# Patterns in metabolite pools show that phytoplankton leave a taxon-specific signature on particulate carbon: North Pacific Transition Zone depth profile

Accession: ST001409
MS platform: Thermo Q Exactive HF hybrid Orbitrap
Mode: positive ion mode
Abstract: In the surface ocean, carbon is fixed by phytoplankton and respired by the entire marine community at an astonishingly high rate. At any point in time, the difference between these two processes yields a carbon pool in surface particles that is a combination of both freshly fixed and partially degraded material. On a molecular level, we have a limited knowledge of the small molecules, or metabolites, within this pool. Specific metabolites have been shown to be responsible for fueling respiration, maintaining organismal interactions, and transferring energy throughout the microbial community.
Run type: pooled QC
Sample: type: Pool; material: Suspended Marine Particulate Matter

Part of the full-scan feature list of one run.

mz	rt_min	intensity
155.044	0.07	7.8e4
128.071	0.09	1.7e5
123.041	0.09	1.6e5
132.965	0.09	1.5e5
160.097	0.09	1.5e5
146.081	0.09	1.4e5
141.102	0.09	1.2e5
71.061	0.09	1.2e5
153.102	0.09	1.2e5
126.055	0.09	1.1e5
126.091	0.09	1.1e5
194.997	0.09	9.9e4
82.066	0.09	8.0e4
158.081	0.09	7.5e4
152.071	0.09	6.6e4
186.149	0.09	6.3e4
183.113	0.09	4.6e4
60.082	0.11	1.4e5
158.986	0.11	1.2e5
156.102	0.11	9.0e4
104.107	0.11	8.0e4
66.035	0.11	7.2e4
62.982	0.12	1.0e5
164.067	0.12	5.6e4
132.138	0.14	9.7e4
291.069	0.14	8.5e4
146.998	0.14	4.6e4
177.045	0.15	1.7e5
383.400	0.15	1.3e5
181.014	0.15	1.0e5
427.026	0.15	9.1e4
309.041	0.15	8.4e4
354.099	0.15	2.9e4
520.355	0.17	1.1e5
271.144	0.17	1.0e5
380.174	0.17	9.2e4
449.265	0.17	9.1e4
280.121	0.17	7.6e4
179.043	0.17	7.2e4
456.307	0.17	5.0e4
